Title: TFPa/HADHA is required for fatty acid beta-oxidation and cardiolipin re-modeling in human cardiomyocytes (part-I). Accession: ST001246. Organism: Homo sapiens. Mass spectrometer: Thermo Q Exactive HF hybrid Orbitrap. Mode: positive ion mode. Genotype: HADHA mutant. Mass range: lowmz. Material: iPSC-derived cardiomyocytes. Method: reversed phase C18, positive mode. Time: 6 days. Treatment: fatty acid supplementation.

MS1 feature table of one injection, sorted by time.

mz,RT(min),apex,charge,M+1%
226.217,12.45,1.7e5,-,-
281.165,12.46,1.8e6,-,-
227.206,12.46,6.4e5,-,-
233.112,12.46,4.7e5,-,-
214.034,12.46,3.4e5,-,-
750.557,12.46,2.6e5,-,-
297.290,12.46,1.8e5,-,-
419.315,12.47,4.7e5,1,21
262.051,12.47,2.3e5,-,-
213.191,12.48,1.0e6,-,-
135.084,12.48,6.4e5,-,-
368.270,12.48,5.8e5,-,-
214.070,12.48,3.0e5,-,-
663.454,12.48,2.7e5,1,37
196.865,12.48,2.2e5,-,-
217.970,12.48,2.0e5,-,-
198.862,12.48,1.9e5,-,-
225.209,12.49,2.1e6,-,-
214.080,12.49,1.7e6,-,-
338.233,12.49,1.1e6,-,-
212.197,12.49,2.9e5,-,-
138.907,12.49,2.0e5,-,-
394.294,12.49,1.8e5,-,-
181.170,12.49,1.8e5,-,-
359.100,12.49,1.8e5,-,-
219.048,12.49,7.9e5,-,-
432.238,12.49,4.2e5,1,39
450.358,12.50,2.7e5,-,-
195.186,12.50,2.1e5,-,-
201.058,12.50,2.1e5,-,-
192.074,12.51,4.4e5,-,-
315.231,12.51,2.0e5,-,-
448.350,12.51,1.6e5,-,-
130.161,12.52,9.9e5,-,-
217.967,12.52,2.0e5,-,-
213.231,12.53,2.6e5,-,-
214.953,12.53,2.5e5,-,-
214.102,12.53,1.2e6,-,-
279.177,12.53,7.5e5,-,-
214.109,12.53,3.2e5,-,-
196.865,12.54,2.3e5,-,-
369.352,12.55,6.5e5,1,40
214.031,12.55,3.9e5,-,-
254.824,12.55,3.2e5,-,-
228.196,12.55,1.8e5,-,-
130.153,12.56,3.8e5,-,-
210.314,12.56,1.9e5,-,-
279.174,12.57,5.9e5,-,-
226.212,12.57,2.2e5,-,-
223.884,12.57,1.7e5,-,-
159.011,12.58,1.7e6,-,-
125.107,12.58,6.5e5,-,-
342.191,12.58,2.3e5,-,-
135.084,12.58,6.2e5,-,-
282.168,12.58,2.2e5,-,-
214.102,12.59,1.5e6,-,-
149.030,12.59,4.9e5,-,-
371.240,12.60,3.0e5,-,-
213.233,12.60,2.6e5,-,-
279.182,12.60,2.5e5,-,-
218.084,12.61,3.3e5,-,-
279.136,12.61,2.6e5,-,-
214.074,12.62,4.9e5,-,-
144.175,12.62,1.2e6,1,13
210.315,12.62,2.0e5,-,-
214.064,12.63,2.0e5,-,-
130.165,12.63,5.0e5,-,-
130.154,12.63,4.6e5,-,-
153.139,12.63,3.6e5,-,-
239.225,12.64,6.1e5,-,-
131.156,12.64,3.2e5,-,-
335.869,12.64,2.9e5,-,-
132.138,12.65,1.6e6,-,-
323.197,12.65,1.0e6,1,21
493.408,12.65,9.0e5,1,24
464.373,12.65,6.5e5,-,-
265.144,12.65,6.0e5,1,14
277.910,12.65,5.3e5,-,-
353.252,12.65,4.7e5,-,-
435.322,12.65,4.6e5,-,-
130.153,12.65,4.4e5,-,-
256.821,12.65,3.9e5,-,-
243.019,12.65,3.0e5,-,-
258.818,12.65,2.4e5,-,-
214.148,12.65,1.7e5,-,-
179.143,12.65,1.7e5,-,-
436.342,12.65,1.6e5,-,-
281.843,12.66,2.4e5,-,-
345.898,12.66,3.0e5,-,-
579.293,12.66,2.8e5,-,-
283.840,12.66,1.9e5,-,-
751.561,12.66,1.9e5,-,-
208.891,12.67,2.1e5,-,-
139.123,12.68,8.1e5,-,-
206.894,12.68,3.6e5,-,-
156.113,12.69,2.1e6,-,-
216.923,12.69,1.8e6,-,-
132.138,12.69,1.6e6,1,10
218.920,12.69,6.3e5,-,-
478.843,12.69,2.8e5,-,-
410.857,12.69,2.8e5,-,-
284.910,12.69,2.8e5,-,-
342.869,12.69,2.6e5,-,-
142.098,12.69,1.7e5,-,-
537.394,12.69,1.6e5,-,-
247.167,12.69,1.6e6,1,13
236.073,12.69,1.3e6,-,-
294.939,12.69,7.9e5,-,-
158.964,12.69,7.5e5,-,-
352.897,12.69,7.3e5,-,-
420.885,12.69,7.3e5,-,-
178.095,12.69,5.7e5,-,-
488.872,12.69,5.4e5,-,-
556.860,12.69,4.5e5,-,-
540.889,12.69,2.8e5,-,-
422.882,12.69,2.4e5,-,-
354.895,12.69,2.4e5,-,-
243.942,12.69,2.1e5,-,-
362.926,12.70,1.7e6,-,-
430.914,12.70,1.7e6,-,-
129.102,12.70,9.8e5,1,7
498.901,12.70,7.5e5,-,-
566.889,12.70,5.8e5,-,-
429.240,12.70,5.0e5,1,27
185.115,12.70,2.2e5,-,-
300.145,12.71,1.7e6,-,-
242.121,12.71,1.3e6,-,-
187.058,12.71,1.2e6,1,17
258.098,12.71,8.0e5,-,-
488.956,12.71,3.7e5,-,-
556.943,12.71,3.4e5,-,-
258.115,12.71,2.9e5,-,-
140.068,12.71,2.1e5,-,-
546.915,12.71,2.0e5,-,-
157.117,12.71,2.0e5,-,-
165.114,12.71,1.7e5,-,-
478.927,12.71,1.6e5,-,-
146.165,12.71,1.3e6,1,8
198.957,12.71,9.9e5,-,-
284.993,12.71,8.9e5,-,-
420.968,12.71,4.7e5,-,-
352.981,12.71,2.5e5,-,-
203.223,12.71,2.4e5,-,-
218.121,12.71,2.3e5,-,-
128.954,12.72,1.3e6,-,-
164.921,12.72,6.4e5,-,-
264.928,12.72,5.0e5,-,-
188.928,12.72,2.0e5,-,-
332.915,12.73,2.2e5,-,-
232.908,12.73,1.6e5,-,-
252.046,12.74,3.8e5,-,-
258.150,12.74,2.1e5,-,-
237.076,12.74,1.6e5,-,-
430.914,12.74,5.8e5,-,-
488.873,12.74,2.6e5,-,-
189.073,12.75,1.8e5,-,-
356.909,12.75,1.7e5,-,-
164.930,12.80,2.0e5,-,-
